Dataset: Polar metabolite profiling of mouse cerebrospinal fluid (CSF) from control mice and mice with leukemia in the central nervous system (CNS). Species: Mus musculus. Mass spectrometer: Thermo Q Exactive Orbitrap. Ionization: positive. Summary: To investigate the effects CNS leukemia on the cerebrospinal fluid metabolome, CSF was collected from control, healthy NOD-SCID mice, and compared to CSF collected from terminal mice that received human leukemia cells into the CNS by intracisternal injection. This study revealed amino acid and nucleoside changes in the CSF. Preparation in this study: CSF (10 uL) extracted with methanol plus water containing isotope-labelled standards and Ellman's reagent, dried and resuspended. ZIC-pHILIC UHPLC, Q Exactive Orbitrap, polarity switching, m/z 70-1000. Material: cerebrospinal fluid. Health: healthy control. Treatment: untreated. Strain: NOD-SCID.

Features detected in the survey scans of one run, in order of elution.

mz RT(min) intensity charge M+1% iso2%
288.126 4.40 4.9e5 - - -
269.065 4.40 2.8e5 - - -
261.107 4.40 2.6e5 - - -
143.095 4.40 2.2e5 - - -
269.076 4.40 2.2e5 - - -
602.019 4.40 2.0e5 - - -
570.047 4.40 2.0e5 - - -
369.092 4.40 1.3e5 - - -
143.077 4.42 1.5e6 - - -
143.087 4.42 1.5e6 - - -
187.071 4.42 1.2e6 - - -
164.092 4.42 5.4e5 - - -
143.091 4.42 3.6e5 - - -
221.058 4.42 3.3e5 - - -
298.119 4.42 2.0e5 - - -
257.186 4.42 1.6e5 - - -
125.075 4.42 1.5e5 - - -
440.148 4.42 1.4e5 - - -
74.097 4.42 1.4e5 - - -
258.061 4.42 1.4e5 - - -
72.081 4.42 1.3e5 - - -
107.060 4.45 1.9e6 - - -
163.079 4.45 8.4e5 - - -
294.112 4.45 4.2e5 - - -
302.086 4.45 3.5e5 - - -
238.092 4.45 3.1e5 - - -
444.031 4.45 3.0e5 - - -
869.942 4.45 2.3e5 - - -
373.104 4.45 1.7e5 - - -
246.060 4.45 1.7e5 - - -
285.060 4.45 1.6e5 - - -
359.107 4.45 1.5e5 - - -
112.039 4.47 1.7e6 - - -
295.109 4.47 1.7e6 - - -
148.087 4.47 5.6e5 - - -
221.121 4.47 5.5e5 - - -
115.086 4.47 4.5e5 - - -
252.089 4.47 1.9e5 - - -
143.066 4.47 1.7e5 - - -
399.082 4.47 1.7e5 - - -
145.069 4.47 1.7e5 - - -
168.174 4.47 1.3e5 - - -
182.165 4.47 1.3e5 - - -
372.091 4.47 1.2e5 - - -
218.138 4.50 9.4e5 - - -
270.116 4.50 4.5e5 - - -
112.112 4.50 2.3e5 - - -
114.061 4.50 2.1e5 - - -
170.044 4.50 1.7e5 - - -
271.128 4.50 1.5e5 - - -
233.091 4.53 3.3e5 - - -
299.104 4.53 2.6e5 - - -
243.049 4.55 8.2e5 1 13 -
296.112 4.55 2.7e5 - - -
210.087 4.55 1.3e5 - - -
184.079 4.55 1.2e5 - - -
187.107 4.58 2.4e6 1 8 -
224.055 4.58 1.2e6 1 11 -
174.095 4.58 3.9e5 - - -
114.062 4.58 3.6e5 - - -
113.023 4.58 2.0e5 - - -
126.067 4.58 1.8e5 - - -
296.075 4.58 1.7e5 - - -
118.082 4.58 1.7e5 - - -
181.060 4.58 1.6e5 - - -
257.058 4.58 1.6e5 - - -
114.033 4.58 1.2e5 - - -
129.104 4.61 1.4e6 - - -
216.086 4.61 1.2e6 - - -
166.072 4.61 7.6e5 - - -
115.063 4.61 5.7e5 - - -
258.169 4.61 5.1e5 - - -
491.982 4.61 3.5e5 - - -
133.076 4.61 1.7e5 - - -
79.029 4.61 1.3e5 - - -
413.099 4.61 1.2e5 - - -
241.154 4.63 1.5e6 - - -
158.081 4.63 8.4e5 - - -
128.034 4.63 8.3e5 - - -
164.082 4.63 6.2e5 - - -
414.028 4.63 3.0e5 - - -
114.074 4.63 2.9e5 - - -
346.112 4.63 2.2e5 - - -
329.097 4.63 1.5e5 - - -
118.122 4.63 1.5e5 - - -
401.070 4.63 1.5e5 - - -
350.107 4.63 1.4e5 - - -
176.055 4.63 1.4e5 - - -
260.083 4.63 1.4e5 - - -
438.377 4.63 1.2e5 - - -
278.122 4.63 1.2e5 - - -
88.076 4.66 1.1e6 - - -
140.143 4.66 3.5e5 - - -
457.144 4.66 1.6e5 - - -
157.061 4.69 1.5e6 - - -
199.071 4.69 5.6e5 - - -
305.133 4.69 1.4e5 - - -
289.102 4.69 1.3e5 - - -
278.086 4.71 2.1e6 1 11 -
259.044 4.74 1.7e5 - - -
